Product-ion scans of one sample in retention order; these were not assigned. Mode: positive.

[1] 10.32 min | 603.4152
105.070 <335>
174.057 <335>
197.078 <341>
225.076 <999>
227.089 <366>
229.218 <428>
269.025 <366>
279.264 <335>
281.127 <347>
311.299 <335>
322.872 <385>
331.259 <366>
378.188 <453>
389.266 <360>
403.238 <341>
434.276 <341>
437.218 <335>
487.326 <354>
488.291 <341>
490.316 <472>
539.418 <416>
546.389 <354>
547.391 <354>
551.358 <403>
600.427 <565>
600.567 <360>
601.446 <757>
601.547 <515>

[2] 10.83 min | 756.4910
87.044 <676>
101.092 <690>
145.083 <778>
175.137 <852>
195.149 <837>
203.126 <823>
226.944 <823>
229.144 <940>
261.176 <793>
286.048 <955>
331.143 <896>
331.759 <778>
360.206 <837>
396.944 <734>
409.268 <881>
418.985 <778>
422.876 <749>
427.224 <764>
509.174 <764>
545.850 <749>
554.775 <764>
561.540 <808>
589.511 <676>
607.573 <999>
629.649 <676>
666.564 <690>
669.446 <896>
753.692 <749>

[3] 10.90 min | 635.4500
134.025 <165>
159.967 <103>
162.053 <213>
176.070 <108>
191.129 <112>
195.093 <136>
268.820 <141>
303.009 <112>
310.313 <128>
334.208 <106>
385.050 <103>
414.979 <158>
426.999 <128>
430.948 <112>
433.291 <125>
435.059 <103>
440.997 <108>
449.229 <106>
477.312 <106>
521.306 <136>
523.325 <345>
525.328 <123>
561.407 <119>
577.388 <108>
632.406 <119>
632.501 <128>
633.433 <440>
635.448 <999>

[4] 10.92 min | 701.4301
136.116 <69>
167.087 <59>
173.081 <65>
175.129 <55>
186.119 <71>
189.166 <78>
203.126 <59>
221.054 <78>
251.145 <62>
258.158 <66>
321.195 <81>
323.333 <54>
337.180 <63>
429.277 <60>
510.808 <77>
525.346 <75>
533.015 <87>
553.376 <103>
561.491 <58>
588.879 <79>
633.521 <64>
647.401 <57>
655.930 <72>
675.437 <56>
698.462 <97>
698.859 <70>
698.938 <63>
701.431 <999>

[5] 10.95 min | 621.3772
67.022 <164>
88.076 <127>
105.000 <131>
162.055 <148>
183.061 <124>
201.029 <127>
208.892 <160>
209.091 <138>
211.093 <124>
263.199 <150>
300.984 <122>
313.182 <779>
314.182 <448>
315.181 <127>
326.252 <122>
404.284 <122>
539.465 <164>
553.386 <779>
554.306 <148>
554.389 <328>
555.400 <227>
555.908 <150>
572.695 <134>
573.354 <134>
618.460 <127>
618.900 <141>
619.366 <999>
619.450 <312>

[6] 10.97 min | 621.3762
104.996 <132>
229.209 <100>
237.045 <109>
247.973 <152>
313.181 <999>
314.193 <284>
315.192 <135>
330.113 <145>
338.344 <113>
346.211 <126>
381.325 <104>
401.706 <109>
409.348 <115>
461.850 <100>
477.345 <109>
507.278 <100>
551.325 <122>
553.390 <463>
554.392 <439>
556.391 <102>
573.365 <156>
574.388 <106>
575.239 <106>
617.412 <137>
617.916 <139>
618.628 <137>
619.227 <139>
619.362 <639>

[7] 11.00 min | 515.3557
107.968 <108>
137.126 <114>
148.957 <114>
159.969 <112>
162.053 <117>
173.018 <136>
176.062 <455>
177.079 <114>
184.888 <121>
202.085 <119>
208.204 <130>
215.793 <136>
244.843 <142>
251.119 <99>
256.260 <246>
257.264 <231>
269.005 <101>
283.262 <155>
314.095 <123>
318.796 <114>
330.825 <145>
371.150 <125>
381.799 <117>
399.876 <140>
415.254 <166>
478.006 <142>
513.460 <119>
515.356 <999>

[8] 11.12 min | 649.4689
98.986 <113>
125.057 <121>
165.058 <85>
193.050 <115>
195.066 <98>
211.066 <98>
213.068 <105>
213.088 <101>
244.166 <108>
245.120 <138>
260.168 <96>
268.813 <113>
278.995 <95>
304.149 <91>
387.109 <88>
387.308 <90>
390.122 <90>
424.215 <90>
475.294 <88>
535.319 <186>
537.333 <140>
572.745 <101>
600.929 <138>
645.880 <98>
646.931 <103>
647.068 <93>
647.446 <768>
649.465 <999>

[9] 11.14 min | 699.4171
107.965 <119>
117.093 <134>
148.962 <134>
163.146 <150>
176.083 <137>
186.122 <145>
191.132 <115>
227.129 <141>
245.177 <169>
258.165 <130>
275.929 <154>
311.063 <152>
326.168 <128>
385.086 <124>
390.814 <117>
430.445 <115>
438.304 <137>
441.310 <119>
510.342 <145>
538.358 <141>
538.487 <130>
544.083 <130>
561.502 <128>
652.486 <134>
681.460 <126>
697.469 <145>
697.585 <121>
699.416 <999>

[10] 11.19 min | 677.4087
175.034 <109>
200.964 <116>
206.897 <107>
208.944 <139>
226.948 <244>
242.933 <105>
243.290 <137>
256.974 <95>
286.902 <95>
312.044 <130>
324.957 <120>
351.215 <111>
405.077 <111>
478.905 <126>
495.570 <137>
496.970 <97>
534.810 <103>
536.489 <103>
578.504 <124>
580.002 <120>
606.500 <109>
611.376 <109>
619.459 <114>
631.540 <107>
674.508 <128>
675.442 <116>
675.557 <172>
677.403 <999>

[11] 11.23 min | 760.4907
101.042 <145>
136.077 <200>
157.128 <215>
177.116 <173>
196.150 <158>
215.143 <188>
216.167 <150>
216.960 <168>
247.836 <163>
257.170 <173>
267.170 <193>
286.992 <170>
316.207 <143>
316.702 <148>
322.220 <170>
420.893 <175>
453.894 <155>
529.763 <155>
569.971 <160>
604.610 <143>
647.616 <180>
669.403 <168>
756.486 <263>
757.003 <190>
757.492 <343>
758.531 <153>
758.752 <170>
760.486 <999>

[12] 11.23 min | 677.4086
107.965 <175>
108.023 <156>
118.084 <175>
127.028 <140>
157.032 <142>
158.966 <164>
162.028 <142>
162.051 <175>
176.068 <150>
190.926 <153>
216.924 <323>
232.063 <164>
275.227 <175>
290.942 <159>
309.201 <150>
317.049 <148>
336.327 <194>
341.917 <164>
352.809 <170>
375.091 <192>
377.208 <172>
385.039 <178>
395.027 <167>
405.010 <145>
473.274 <148>
482.386 <148>
590.653 <140>
677.407 <999>

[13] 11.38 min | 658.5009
174.081 <86>
175.036 <105>
176.067 <86>
181.078 <110>
197.073 <101>
199.146 <90>
218.923 <113>
225.075 <165>
302.819 <102>
304.108 <90>
316.196 <88>
320.854 <96>
339.953 <101>
353.063 <83>
377.149 <129>
473.165 <113>
475.290 <88>
490.316 <86>
519.100 <94>
521.041 <102>
544.365 <168>
544.412 <130>
546.382 <256>
547.378 <243>
613.971 <88>
642.006 <90>
656.486 <586>
658.504 <999>

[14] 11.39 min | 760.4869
134.018 <170>
154.148 <133>
158.972 <176>
177.121 <170>
191.083 <141>
198.037 <157>
205.126 <136>
216.925 <293>
233.175 <213>
248.989 <200>
251.195 <149>
295.858 <163>
302.083 <155>
352.906 <141>
371.239 <141>
379.237 <189>
430.284 <155>
459.079 <176>
481.298 <133>
493.344 <168>
567.349 <146>
643.433 <155>
644.447 <192>
719.442 <168>
756.486 <210>
757.000 <197>
757.472 <221>
760.486 <999>

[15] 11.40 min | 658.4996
135.002 <61>
153.093 <108>
158.963 <84>
161.060 <75>
162.058 <84>
170.966 <77>
179.145 <78>
209.094 <65>
225.076 <113>
244.843 <77>
252.207 <80>
284.028 <74>
284.809 <65>
288.947 <73>
322.954 <80>
365.964 <75>
429.199 <67>
434.256 <102>
437.222 <63>
492.876 <75>
544.367 <89>
546.166 <74>
546.378 <177>
547.616 <85>
598.995 <64>
628.009 <64>
656.484 <508>
658.502 <999>

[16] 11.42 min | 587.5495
124.090 <54>
158.964 <117>
184.893 <69>
184.987 <68>
210.055 <74>
216.886 <80>
216.916 <66>
226.952 <56>
227.134 <67>
243.942 <56>
283.047 <60>
284.813 <62>
296.077 <68>
319.261 <64>
338.974 <56>
343.226 <62>
403.227 <64>
421.239 <89>
441.314 <75>
463.780 <56>
482.913 <59>
491.011 <68>
494.904 <55>
496.382 <80>
504.060 <70>
528.527 <64>
584.753 <55>
587.549 <999>

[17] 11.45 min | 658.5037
158.964 <130>
175.032 <79>
176.067 <99>
184.889 <110>
184.980 <72>
193.100 <100>
207.076 <74>
216.927 <116>
225.070 <79>
226.953 <98>
227.105 <88>
260.945 <73>
287.062 <89>
320.872 <73>
340.026 <76>
355.225 <73>
434.254 <110>
435.243 <80>
546.381 <239>
547.372 <118>
549.410 <72>
591.257 <74>
601.449 <93>
611.354 <73>
654.737 <70>
656.427 <88>
656.484 <157>
658.504 <999>

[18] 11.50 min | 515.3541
78.946 <182>
90.974 <167>
102.092 <174>
158.967 <127>
162.048 <112>
176.065 <120>
184.898 <120>
184.976 <145>
197.016 <112>
217.009 <162>
219.064 <157>
256.258 <150>
257.261 <164>
263.242 <115>
283.266 <386>
284.273 <137>
319.797 <127>
332.255 <112>
377.867 <187>
379.023 <127>
384.219 <147>
452.978 <115>
471.340 <132>
471.427 <127>
473.215 <162>
511.410 <140>
513.503 <406>
515.354 <999>

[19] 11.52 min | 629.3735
119.084 <104>
132.991 <100>
135.005 <123>
162.996 <115>
176.066 <131>
197.072 <119>
199.101 <100>
216.957 <121>
226.952 <198>
233.907 <100>
265.188 <98>
300.151 <106>
333.928 <113>
385.148 <104>
387.253 <102>
389.255 <111>
415.056 <117>
418.982 <115>
427.295 <100>
440.208 <113>
474.969 <100>
490.254 <111>
495.010 <117>
588.176 <127>
588.552 <129>
590.434 <111>
625.531 <96>
629.371 <999>

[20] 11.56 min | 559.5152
123.117 <102>
158.961 <105>
161.017 <169>
216.920 <100>
218.917 <231>
219.962 <95>
221.927 <98>
225.036 <100>
226.952 <155>
230.068 <84>
268.279 <84>
294.888 <122>
298.026 <83>
299.146 <103>
303.224 <83>
319.065 <88>
362.886 <100>
385.276 <86>
414.922 <88>
449.282 <115>
459.283 <90>
515.322 <114>
516.337 <140>
519.376 <102>
532.776 <109>
536.844 <115>
557.438 <103>
559.518 <999>

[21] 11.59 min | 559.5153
87.976 <101>
90.975 <90>
120.991 <134>
135.000 <92>
142.898 <101>
147.003 <105>
158.962 <134>
161.019 <110>
162.998 <103>
188.022 <90>
190.972 <97>
216.923 <192>
244.843 <112>
256.822 <93>
283.927 <114>
288.940 <101>
300.295 <105>
325.334 <110>
354.049 <92>
356.064 <95>
357.029 <108>
470.400 <127>
471.327 <136>
515.325 <413>
516.326 <129>
557.369 <105>
557.490 <95>
559.516 <999>

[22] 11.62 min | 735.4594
138.979 <310>
149.134 <378>
164.010 <751>
176.066 <372>
210.883 <323>
216.948 <360>
226.956 <416>
237.217 <316>
247.247 <329>
267.150 <335>
270.978 <515>
286.181 <341>
288.195 <757>
383.300 <323>
391.474 <378>
418.998 <329>
468.032 <341>
480.241 <391>
515.654 <323>
545.432 <453>
563.042 <354>
575.502 <924>
576.505 <478>
597.485 <645>
598.482 <801>
695.458 <999>
733.484 <354>
733.551 <447>

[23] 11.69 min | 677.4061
163.112 <113>
175.042 <118>
183.218 <167>
184.982 <101>
189.169 <82>
193.121 <143>
313.205 <92>
313.972 <73>
361.135 <80>
472.818 <99>
478.419 <75>
482.537 <108>
496.269 <139>
510.561 <94>
520.586 <71>
525.578 <92>
538.582 <122>
551.320 <233>
607.387 <73>
631.413 <110>
669.935 <103>
674.543 <136>
674.651 <80>
675.364 <85>
675.444 <96>
675.570 <94>
675.767 <122>
677.405 <999>

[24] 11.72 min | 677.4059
163.112 <121>
179.094 <141>
216.918 <79>
249.929 <103>
389.140 <59>
403.249 <91>
412.213 <87>
481.153 <77>
495.278 <52>
497.377 <67>
521.583 <59>
524.584 <61>
539.601 <77>
551.329 <73>
562.418 <103>
629.553 <89>
631.416 <63>
674.366 <83>
674.547 <48>
675.448 <123>
675.493 <50>
675.621 <67>
677.404 <999>

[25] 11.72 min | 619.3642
117.091 <177>
205.108 <139>
211.131 <145>
239.168 <192>
241.155 <189>
269.252 <174>
272.157 <157>
302.151 <118>
327.204 <154>
327.334 <157>
329.203 <145>
334.134 <154>
351.196 <160>
357.220 <121>
364.322 <151>
414.966 <118>
434.449 <186>
449.345 <130>
515.310 <151>
560.774 <118>
574.361 <180>
594.390 <165>
594.909 <174>
616.533 <136>
616.573 <145>
617.412 <189>
617.461 <136>
619.368 <999>

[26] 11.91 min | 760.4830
117.089 <130>
157.123 <141>
184.900 <122>
195.098 <120>
200.117 <134>
216.920 <218>
223.056 <134>
233.180 <118>
237.014 <143>
244.926 <136>
255.161 <120>
284.872 <147>
299.063 <115>
304.984 <126>
328.236 <130>
355.069 <136>
367.356 <132>
399.204 <120>
413.211 <132>
478.221 <120>
530.840 <128>
538.327 <115>
550.405 <136>
646.469 <143>
733.474 <118>
757.564 <323>
758.565 <250>
760.483 <999>

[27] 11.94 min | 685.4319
90.975 <140>
120.991 <182>
148.002 <155>
164.009 <163>
186.135 <166>
208.975 <148>
212.036 <174>
218.076 <150>
222.116 <187>
266.857 <153>
268.955 <132>
286.980 <142>
288.001 <134>
299.303 <158>
311.289 <203>
312.042 <145>
326.802 <148>
331.248 <195>
343.192 <140>
347.214 <161>
354.025 <145>
439.210 <134>
533.064 <153>
556.967 <206>
600.980 <137>
640.146 <145>
654.245 <140>
685.431 <999>

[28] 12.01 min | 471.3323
67.920 <142>
90.975 <111>
134.016 <86>
135.009 <60>
175.035 <63>
176.094 <71>
184.891 <111>
191.055 <73>
212.233 <90>
218.077 <104>
236.083 <81>
289.181 <110>
310.313 <96>
313.195 <73>
319.037 <58>
322.137 <104>
334.812 <92>
346.245 <79>
347.197 <77>
355.930 <67>
407.245 <88>
429.274 <73>
437.007 <108>
469.333 <75>
469.377 <179>
471.332 <999>

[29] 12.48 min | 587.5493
80.951 <90>
90.977 <122>
107.967 <98>
112.125 <96>
142.168 <158>
158.964 <109>
159.962 <119>
176.060 <117>
186.890 <94>
202.003 <100>
204.987 <134>
210.061 <105>
226.955 <92>
231.028 <107>
235.109 <102>
243.948 <162>
245.189 <94>
323.162 <100>
338.920 <122>
431.323 <92>
454.885 <88>
473.908 <102>
481.372 <88>
538.182 <102>
553.840 <137>
585.032 <98>
585.487 <120>
587.546 <999>

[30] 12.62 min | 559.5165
80.894 <116>
82.943 <123>
106.947 <126>
107.967 <170>
120.005 <133>
146.950 <111>
158.961 <190>
162.044 <247>
202.001 <113>
203.997 <116>
204.998 <141>
216.926 <150>
218.920 <141>
226.955 <148>
284.829 <111>
294.008 <116>
295.113 <116>
312.945 <165>
355.041 <128>
357.146 <185>
378.714 <192>
378.996 <136>
407.236 <143>
515.322 <180>
517.317 <121>
523.252 <178>
555.273 <145>
559.516 <999>

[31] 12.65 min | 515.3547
88.075 <92>
95.099 <89>
99.077 <105>
106.949 <100>
107.969 <103>
135.009 <84>
156.078 <95>
158.962 <86>
162.053 <86>
175.035 <103>
177.056 <97>
184.884 <103>
189.049 <91>
208.890 <84>
257.266 <145>
264.935 <83>
274.273 <91>
283.257 <133>
284.296 <88>
321.138 <95>
350.072 <88>
357.265 <125>
469.316 <116>
470.332 <111>
473.284 <88>
475.377 <81>
512.513 <86>
515.353 <999>

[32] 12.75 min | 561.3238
90.973 <103>
155.069 <96>
158.973 <133>
162.048 <117>
164.920 <129>
183.056 <101>
185.074 <122>
199.089 <124>
226.945 <129>
270.981 <173>
279.972 <147>
282.274 <89>
310.947 <94>
331.864 <110>
347.985 <94>
354.973 <117>
357.243 <173>
378.342 <129>
399.228 <103>
459.265 <96>
460.775 <105>
515.947 <122>
542.441 <91>
558.433 <103>
558.532 <84>
559.378 <580>
559.515 <861>
561.322 <999>

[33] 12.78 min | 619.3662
102.068 <91>
107.967 <109>
158.968 <101>
177.110 <142>
190.086 <83>
234.001 <130>
291.260 <97>
312.196 <99>
331.125 <130>
333.111 <89>
338.341 <75>
403.298 <97>
491.314 <107>
500.015 <85>
506.347 <81>
512.836 <87>
537.400 <138>
544.903 <126>
551.512 <115>
574.348 <193>
575.378 <83>
577.344 <87>
579.338 <126>
616.590 <91>
617.395 <113>
617.462 <109>
617.576 <81>
619.364 <999>

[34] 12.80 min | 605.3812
130.159 <122>
229.194 <124>
242.934 <108>
249.148 <61>
321.217 <118>
362.300 <133>
415.040 <72>
416.986 <72>
431.315 <93>
445.777 <106>
447.352 <108>
474.389 <108>
477.207 <75>
516.327 <127>
535.749 <104>
537.394 <999>
538.400 <328>
539.391 <321>
540.371 <81>
540.409 <86>
543.545 <68>
557.364 <77>
561.402 <99>
566.354 <104>
585.518 <138>
603.402 <470>
603.480 <99>
605.383 <156>

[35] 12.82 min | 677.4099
163.003 <112>
283.278 <74>
331.267 <84>
380.240 <76>
382.721 <90>
418.925 <110>
427.266 <89>
436.487 <76>
482.524 <85>
483.534 <76>
493.879 <113>
537.391 <310>
537.457 <90>
538.205 <120>
538.400 <403>
539.077 <87>
539.400 <79>
547.370 <76>
549.484 <171>
607.393 <92>
631.416 <179>
632.433 <100>
647.422 <97>
660.574 <85>
674.781 <85>
675.411 <80>
675.460 <74>
677.410 <999>

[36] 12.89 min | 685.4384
87.043 <134>
164.007 <165>
176.060 <124>
186.905 <110>
226.946 <117>
241.070 <108>
248.080 <96>
261.174 <131>
326.854 <98>
347.020 <105>
402.239 <151>
430.083 <110>
443.963 <117>
475.274 <105>
537.396 <210>
545.435 <155>
547.972 <139>
552.351 <120>
618.498 <117>
631.399 <117>
648.031 <100>
651.152 <110>
654.469 <141>
666.542 <103>
683.417 <112>
683.449 <213>
683.934 <108>
685.439 <999>

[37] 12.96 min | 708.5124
123.120 <115>
163.112 <124>
182.960 <124>
218.924 <124>
226.948 <194>
304.145 <124>
439.983 <124>
440.204 <171>
463.314 <126>
495.267 <486>
495.335 <144>
496.276 <227>
497.270 <128>
540.407 <136>
543.104 <122>
549.493 <154>
551.327 <865>
552.331 <305>
571.469 <126>
575.989 <120>
607.392 <999>
608.389 <554>
609.404 <189>
663.455 <371>
664.454 <262>
665.464 <124>
669.442 <155>
705.441 <142>

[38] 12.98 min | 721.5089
90.979 <52>
158.970 <62>
177.164 <48>
196.008 <52>
226.948 <49>
243.945 <52>
245.136 <62>
281.265 <47>
300.275 <60>
305.159 <52>
312.035 <50>
381.051 <60>
423.838 <47>
490.056 <55>
551.335 <143>
551.382 <57>
607.384 <59>
609.384 <48>
651.019 <48>
663.457 <68>
664.441 <50>
664.478 <83>
670.472 <61>
685.436 <999>
685.530 <128>
686.440 <84>
703.308 <52>
718.592 <50>

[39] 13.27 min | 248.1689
83.066 <120>
107.059 <231>
123.075 <176>
124.086 <999>
125.088 <148>
126.021 <125>
148.089 <278>
165.111 <160>
174.094 <99>
189.114 <146>
190.105 <106>

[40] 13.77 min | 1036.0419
115.038 <224>
115.055 <95>
161.027 <80>
294.945 <110>
451.827 <95>
486.422 <95>
505.180 <74>
526.512 <283>
543.339 <120>
570.837 <85>
579.854 <101>
672.551 <101>
763.684 <133>
800.749 <74>
809.984 <101>
816.060 <80>
820.109 <275>
843.367 <104>
844.597 <156>
863.139 <125>
870.666 <80>
879.552 <97>
915.666 <106>
932.793 <114>
943.993 <999>
944.988 <198>
945.079 <101>
946.009 <123>

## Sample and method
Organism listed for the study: Homo sapiens
Mass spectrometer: maXis
Preparation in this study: Isolates grown on Todd Hewitt agar plates, extracted and analyzed by LC-MS on a maXis qTOF.
Sample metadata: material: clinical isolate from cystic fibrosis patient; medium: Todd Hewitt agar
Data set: CF Strains Todd Hewitt Agar
Keywords: Cystic fibrosis, bacterial isolates
